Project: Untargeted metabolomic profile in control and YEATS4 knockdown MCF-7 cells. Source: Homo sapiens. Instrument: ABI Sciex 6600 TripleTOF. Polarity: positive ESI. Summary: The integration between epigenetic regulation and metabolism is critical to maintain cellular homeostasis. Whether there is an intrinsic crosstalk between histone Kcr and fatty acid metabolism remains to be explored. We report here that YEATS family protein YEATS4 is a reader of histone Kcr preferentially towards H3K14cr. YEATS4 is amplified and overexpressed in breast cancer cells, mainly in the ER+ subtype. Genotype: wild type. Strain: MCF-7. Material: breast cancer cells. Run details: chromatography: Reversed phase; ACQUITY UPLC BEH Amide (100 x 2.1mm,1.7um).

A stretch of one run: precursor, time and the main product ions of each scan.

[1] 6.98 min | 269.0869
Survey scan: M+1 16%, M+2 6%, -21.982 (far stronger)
57.072 100
59.050 100
151.957 100
153.071 100
49.003 50
70.029 50
82.054 50
83.066 50
120.061 50
121.083 50
124.931 50
136.047 50
137.071 50
139.024 50
142.056 50
149.069 50
155.089 50
161.102 50

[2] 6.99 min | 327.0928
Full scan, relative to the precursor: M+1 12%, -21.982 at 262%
198.046 100
98.989 51
327.093 44
170.047 37
152.033 34
97.031 22
180.031 16
136.066 9
80.974 7
98.033 7
156.032 7
309.076 7
84.047 5
94.033 5
112.050 5
124.044 5
165.063 5
177.101 5

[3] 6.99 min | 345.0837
136.066 100
247.103 45
230.078 41
112.044 20
229.092 18
148.065 14
190.077 14
219.103 13
176.059 11
84.046 9
202.081 6
173.099 5
218.075 5
97.030 4
119.036 4
127.091 4
174.083 4
198.044 4

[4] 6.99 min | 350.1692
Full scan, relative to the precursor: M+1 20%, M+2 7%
148.066 100
130.052 85
136.064 77
46.065 38
88.041 33
84.046 24
102.056 22
137.071 17
158.047 15
138.071 8
97.031 6
99.035 6
241.089 5
185.063 3
195.085 3
230.073 3
43.019 2
70.030 2

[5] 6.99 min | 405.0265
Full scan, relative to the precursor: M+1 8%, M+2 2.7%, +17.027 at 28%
97.031 100
113.037 5
69.038 3

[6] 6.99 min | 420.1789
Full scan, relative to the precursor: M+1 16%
104.111 100
258.121 99
97.034 27
420.176 16
116.073 14
184.076 11
70.066 4
71.086 4
125.003 4
162.029 4
178.952 4
199.046 4
52.923 2
60.084 2
76.027 2
84.042 2
85.107 2
86.102 2

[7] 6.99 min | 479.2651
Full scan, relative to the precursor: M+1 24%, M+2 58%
479.261 100
276.177 64
259.149 9
359.223 5
126.057 4
186.079 4
258.123 4
175.123 3
215.121 3
216.137 3
307.147 3
383.219 3
70.064 2
100.054 2
104.117 2
138.060 2
144.073 2
158.098 2

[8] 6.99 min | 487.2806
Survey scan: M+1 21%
487.281 100
416.247 13
479.255 7
326.197 7
276.182 4
470.271 4
113.075 3
129.105 3
140.018 3
244.175 3
70.069 2
168.019 2
212.055 2
226.134 2
229.138 2
243.052 2
259.153 2
381.197 2

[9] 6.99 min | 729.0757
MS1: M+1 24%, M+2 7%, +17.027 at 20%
405.024 100
325.058 67
487.278 61
97.030 52
307.049 38
227.071 18
729.080 18
184.076 12
213.024 12
274.990 12
292.987 12
41.915 6
102.058 6
130.112 6
139.079 6
163.994 6
210.982 6
251.095 6

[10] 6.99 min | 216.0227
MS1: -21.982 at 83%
170.082 100
194.187 100
209.100 100
44.051 50
58.031 50
68.053 50
136.047 50
155.948 50
203.148 50
205.871 50
83.003 43
136.951 43
144.964 43
145.096 43
145.937 43
149.120 43
150.929 43
154.165 43

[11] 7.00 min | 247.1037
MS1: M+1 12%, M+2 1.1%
136.066 100
148.066 9
84.047 4
56.050 2
119.038 2

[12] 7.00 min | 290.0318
136.066 100
44.051 62
182.964 39
90.055 36
114.066 31
183.948 28
254.007 23
148.063 17
215.059 17
46.066 11
70.068 11
72.088 11
84.047 11
130.058 11
187.068 11
200.976 11
201.970 11
273.017 11

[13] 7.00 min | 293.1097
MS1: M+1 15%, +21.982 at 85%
132.069 100
160.067 53
114.059 18
86.061 15
74.061 8
88.045 6
104.074 5
45.035 3
56.049 3
60.046 3
90.061 3
102.055 3
142.055 3

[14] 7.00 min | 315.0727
97.030 100
182.047 28
70.067 24
257.085 23
132.069 20
75.058 14
96.049 14
114.060 14
69.037 7
85.045 7
137.108 7
154.013 7
156.032 7
160.069 7
171.084 7
172.110 7
209.250 7
239.066 7

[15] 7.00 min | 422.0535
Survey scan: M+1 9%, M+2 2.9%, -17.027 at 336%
97.031 100
113.037 4
227.073 3

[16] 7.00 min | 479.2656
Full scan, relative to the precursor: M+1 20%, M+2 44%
479.270 100
276.177 55
97.031 16
175.123 6
359.218 5
259.151 5
232.150 4
258.168 3
144.077 2
186.083 2
204.094 2
241.141 2
60.058 1
126.062 1
307.140 1
461.254 1

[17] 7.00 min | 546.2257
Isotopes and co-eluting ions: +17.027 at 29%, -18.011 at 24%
204.098 100
479.264 96
276.180 24
246.112 18
70.067 12
168.070 12
186.087 12
222.099 12
264.123 12
324.063 12
384.160 12
450.025 12
82.063 6
85.038 6
104.114 6
126.060 6
138.066 6
144.070 6

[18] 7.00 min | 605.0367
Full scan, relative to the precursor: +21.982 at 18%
204.092 100
442.981 90
186.089 26
180.097 24
363.000 19
147.076 14
330.948 14
138.058 10
144.068 10
168.068 10
301.164 10
450.019 10
475.006 10
546.180 10
187.093 5
194.050 5
207.111 5
218.181 5

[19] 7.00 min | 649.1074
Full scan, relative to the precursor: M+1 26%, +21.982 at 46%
97.029 100
348.079 94
213.020 56
325.068 56
442.967 42
345.138 28
431.716 28
446.010 28
486.925 28
499.236 28
589.043 28
51.926 14
80.872 14
124.045 14
136.072 14
136.916 14
144.923 14
180.099 14

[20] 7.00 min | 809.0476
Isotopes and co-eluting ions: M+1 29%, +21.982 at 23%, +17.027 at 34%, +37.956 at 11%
97.033 100
405.029 100
135.923 67
286.861 67
107.890 33
127.837 33
227.060 33
250.107 33
292.996 33
323.792 33
325.053 33
348.071 33
350.821 33
352.226 33
364.844 33
372.958 33
387.011 33
391.250 33

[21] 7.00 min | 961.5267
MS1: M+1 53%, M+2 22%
961.522 100
441.321 2
777.603 2
899.877 2
958.543 2
69.889 1
74.956 1
114.054 1
198.038 1
244.164 1
308.079 1
331.152 1
336.344 1
345.289 1
357.263 1
361.387 1
397.202 1
512.498 1

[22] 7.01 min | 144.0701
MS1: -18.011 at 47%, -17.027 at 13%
113.033 100
40.024 50
56.050 50
72.080 50
98.057 50
144.073 50
41.961 43
42.929 43
44.042 43
46.961 43
49.073 43
49.949 43
52.006 43
57.951 43
62.051 43
66.001 43
66.892 43
68.047 43

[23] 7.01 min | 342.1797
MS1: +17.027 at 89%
97.031 100
113.036 8
70.068 3
69.034 3
245.125 2

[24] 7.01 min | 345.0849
136.065 100
230.073 33
247.100 32
97.030 29
112.046 16
219.105 14
190.076 12
176.059 7
84.048 5
148.072 5
192.062 4
202.083 4
218.073 4
229.096 4
98.989 3
244.180 3
310.065 3
45.035 2

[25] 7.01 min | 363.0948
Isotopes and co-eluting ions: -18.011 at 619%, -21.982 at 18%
136.065 100
247.102 28
230.077 16
219.105 12
248.082 12
112.043 10
148.068 10
84.047 7
119.039 5
136.941 5
147.115 5
152.034 5
176.050 5
177.075 5
191.078 5
192.052 5
201.098 5
345.078 5

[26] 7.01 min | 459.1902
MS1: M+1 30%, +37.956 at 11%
102.058 100
241.095 100
259.097 100
130.051 75
148.065 75
183.085 75
72.083 50
84.047 50
136.064 50
247.105 50
277.114 50
344.214 50
74.029 25
85.937 25
94.889 25
97.028 25
98.033 25
101.073 25

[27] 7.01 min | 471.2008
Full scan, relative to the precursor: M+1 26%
147.078 100
130.055 55
208.062 55
225.099 55
342.181 55
350.142 55
70.067 36
116.073 36
123.066 36
126.057 36
148.068 36
209.069 36
220.069 36
227.107 36
238.084 36
255.106 36
273.126 36
274.100 36

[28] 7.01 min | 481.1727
481.170 100
244.177 79
189.092 78
154.058 23
217.092 23
70.067 17
126.057 17
171.084 17
278.187 17
290.109 17
389.182 17
60.048 12
102.058 12
129.108 12
147.117 12
205.067 12
226.165 12
276.184 12

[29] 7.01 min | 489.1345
264.052 100
360.073 47
184.077 37
378.091 23
226.091 8
489.132 7
280.096 4
104.107 3
246.041 2

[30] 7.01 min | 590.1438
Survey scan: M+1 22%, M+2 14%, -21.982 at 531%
590.138 100
572.125 31
461.097 21
443.082 13
428.010 4
264.045 4
360.071 3
427.004 3
278.091 2
317.038 2
362.071 2
527.102 2
184.076 2
279.060 2
296.098 2
299.022 2
573.111 2
136.062 1

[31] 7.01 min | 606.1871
403.190 100
590.135 65
477.143 58
588.105 55
572.142 31
333.068 27
204.094 22
186.079 16
205.099 16
298.155 16
442.963 16
443.079 16
217.082 11
299.119 11
313.900 11
355.091 11
459.068 11
461.109 11

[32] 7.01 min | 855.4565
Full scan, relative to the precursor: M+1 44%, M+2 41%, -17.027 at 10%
855.456 100
606.134 16
606.286 12
403.196 8
69.914 4
75.004 4
165.958 4
169.101 4
246.912 4
277.950 4
313.674 4
314.977 4
347.253 4
424.415 4
435.497 4
459.514 4
460.050 4
477.140 4

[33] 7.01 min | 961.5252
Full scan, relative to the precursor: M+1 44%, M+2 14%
961.530 100
855.452 7
112.085 1
132.132 1
188.991 1
236.111 1
248.303 1
362.823 1
403.207 1
491.285 1
495.599 1
527.293 1
566.014 1
654.261 1
656.269 1
664.148 1
696.154 1
709.357 1

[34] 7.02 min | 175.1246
70.067 100
60.060 8
116.074 7
72.083 5
84.084 5
157.050 5
71.052 3
98.068 3
112.089 3
130.108 3
158.094 3

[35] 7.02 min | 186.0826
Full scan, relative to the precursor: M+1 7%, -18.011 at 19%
144.070 100
70.066 47
96.044 47
98.061 47
69.036 35
97.028 35
43.018 23
60.059 23
71.075 23
81.035 23
83.016 23
84.044 23
86.103 23
99.049 23
103.001 23
104.108 23
108.048 23
126.060 23

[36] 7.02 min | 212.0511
44.051 100
123.982 50
90.057 35
114.069 30
123.000 28
43.030 13
87.059 9
98.001 7
115.054 6
69.048 3
45.037 2
79.990 2
80.979 2
86.074 2
89.062 2
105.970 2
108.048 2
132.084 2

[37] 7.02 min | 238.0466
126.058 100
102.987 68
121.002 43
123.981 43
138.005 35
73.029 26
86.008 26
132.014 26
156.018 26
166.090 26
72.046 17
74.007 17
85.012 17
90.059 17
98.003 17
99.011 17
128.019 17
131.057 17

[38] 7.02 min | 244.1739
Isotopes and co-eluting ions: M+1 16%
70.067 100
84.079 84
60.046 80
69.067 26
109.076 26
115.089 26
119.906 26
130.090 26
229.132 26
44.049 13
48.923 13
79.056 13
93.077 13
108.049 13
112.041 13
114.053 13
117.070 13
121.063 13

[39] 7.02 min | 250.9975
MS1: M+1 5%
223.983 100
196.976 26
84.047 18
130.056 18
152.074 11
59.051 7
78.989 7
102.056 7
104.075 7
114.053 7
142.053 7
158.960 7
170.080 7
41.040 4
57.031 4
60.047 4
70.068 4
72.080 4

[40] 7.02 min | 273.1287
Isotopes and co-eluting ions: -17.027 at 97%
70.068 100
116.073 75
152.055 50
158.066 50
49.044 25
71.073 25
75.025 25
81.062 25
84.084 25
95.051 25
98.039 25
115.048 25
117.074 25
130.051 25
136.070 25
142.049 25
166.050 25
167.077 25

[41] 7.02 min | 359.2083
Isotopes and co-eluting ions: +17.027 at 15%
244.171 100
70.066 60
84.084 30
129.106 30
147.115 30
209.150 30
342.183 30
354.082 30
42.069 15
71.049 15
86.058 15
88.026 15
98.902 15
123.055 15
125.083 15
130.100 15
131.058 15
138.060 15

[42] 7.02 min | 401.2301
70.067 100
272.182 100
136.067 50
157.068 50
175.126 50
250.103 50
255.155 50
269.137 50
86.062 25
110.078 25
129.108 25
130.088 25
136.916 25
137.064 25
148.128 25
150.019 25
156.839 25
158.091 25

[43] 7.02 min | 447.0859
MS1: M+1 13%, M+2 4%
112.053 100
324.073 6
97.030 4

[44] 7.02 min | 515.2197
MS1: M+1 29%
112.053 100
180.093 63
97.030 8
324.068 8
226.098 6
270.161 6
298.143 6
87.963 3
95.027 3
115.027 3
116.059 3
123.061 3
125.088 3
139.062 3
155.070 3
208.069 3
218.095 3
243.087 3

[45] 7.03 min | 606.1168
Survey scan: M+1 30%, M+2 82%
606.110 100
403.198 67
588.095 36
477.137 14
168.074 8
180.097 8
202.077 8
204.094 8
333.086 8
126.060 6
169.105 6
186.081 6
209.024 6
217.090 6
298.152 6
299.119 6
312.083 6
346.047 6

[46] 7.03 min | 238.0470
102.988 100
120.998 61
138.008 61
184.016 61
125.077 45
126.058 45
73.034 30
74.006 30
74.995 30
86.012 30
102.006 30
105.003 30
114.002 30
128.026 30
132.019 30
148.991 30
156.025 30
57.073 15

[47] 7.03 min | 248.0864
84.046 100
138.058 60
136.067 45
137.066 31
101.027 28
102.059 21
150.057 21
130.053 17
97.030 13
55.019 9
56.052 9
67.055 9
72.084 9
73.033 9
85.033 9
98.989 9
112.041 9
115.041 9

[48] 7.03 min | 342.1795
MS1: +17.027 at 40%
97.031 100
245.120 6
70.067 5
113.037 4
69.034 3
227.077 2

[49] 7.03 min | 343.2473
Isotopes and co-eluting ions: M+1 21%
72.081 100
97.031 35
98.036 14
70.067 9
71.068 3
123.059 3
136.065 3
175.128 3

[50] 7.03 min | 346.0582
98.987 100
136.064 62
134.037 29
231.080 29
137.066 23
220.109 23
248.111 23
70.064 17
72.086 17
104.111 17
84.080 11
97.030 11
112.041 11
120.975 11
124.940 11
129.071 11
142.947 11
176.065 11

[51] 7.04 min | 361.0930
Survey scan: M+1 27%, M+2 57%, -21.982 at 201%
296.091 100
167.048 46
136.065 37
152.033 34
278.084 31
70.068 23
217.067 23
251.070 23
123.058 17
195.085 17
60.046 12
191.048 12
223.071 12
239.070 12
250.092 12
254.130 12
264.292 12
269.146 12

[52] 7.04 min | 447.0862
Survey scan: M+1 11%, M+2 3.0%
112.053 100
97.030 5
324.065 4

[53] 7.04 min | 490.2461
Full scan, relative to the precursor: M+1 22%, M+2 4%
490.245 100
112.053 19
375.214 12
273.128 8
322.163 7
241.141 7
357.199 6
264.049 4
324.073 4
74.061 3
361.079 3
184.077 2
220.047 2
265.051 2
297.173 2
374.172 2
455.222 2
472.229 2

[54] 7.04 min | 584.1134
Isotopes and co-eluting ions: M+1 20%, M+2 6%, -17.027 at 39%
97.031 100
405.021 55
274.985 16
307.046 12
292.991 9
227.075 6
490.239 5

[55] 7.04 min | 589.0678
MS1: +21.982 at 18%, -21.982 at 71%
427.004 100
405.026 12
97.033 10
329.030 5
296.962 5
200.932 4
276.161 4
314.152 4
375.238 4
249.059 3
274.978 3
286.150 3
314.974 3
347.046 3
384.003 3

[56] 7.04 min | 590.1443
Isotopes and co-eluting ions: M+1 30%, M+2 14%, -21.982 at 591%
590.145 100
572.135 47
461.097 27
443.082 16
427.007 10
428.010 10
296.096 4
362.060 4
278.086 3
330.025 3
515.117 3
216.066 2
221.065 2
276.165 2
299.027 2
317.058 2
386.055 2
404.062 2

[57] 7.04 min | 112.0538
95.025 100
43.031 32
69.046 32
112.053 32
40.018 16
42.035 16
57.055 16
58.057 16
67.035 16
68.017 16
70.047 16
72.893 16
82.061 16
94.042 16
43.978 14
45.050 14
48.044 14
52.020 14

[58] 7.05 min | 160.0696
100.078 100
68.051 58
86.008 58
70.066 39
72.083 39
85.015 39
101.061 39
114.045 39
56.052 19
58.058 19
58.996 19
60.083 19
71.070 19
83.053 19
87.029 19
88.023 19
98.039 19
49.029 17

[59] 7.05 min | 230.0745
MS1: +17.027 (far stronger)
70.063 100
43.018 25
69.036 25
98.096 25
98.985 25
107.087 25
129.100 25
138.010 25
73.029 21
80.059 21
83.063 21
84.079 21
85.028 21
86.060 21
87.023 21
113.940 21
125.072 21
126.036 21

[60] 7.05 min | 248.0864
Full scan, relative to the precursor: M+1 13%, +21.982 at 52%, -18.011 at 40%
84.046 100
137.066 45
138.058 39
136.067 28
130.053 22
72.082 16
101.027 16
73.031 12
85.028 12
148.068 12
149.067 12
55.017 8
69.040 8
102.060 8
122.067 8
150.064 8
56.053 4
62.966 4
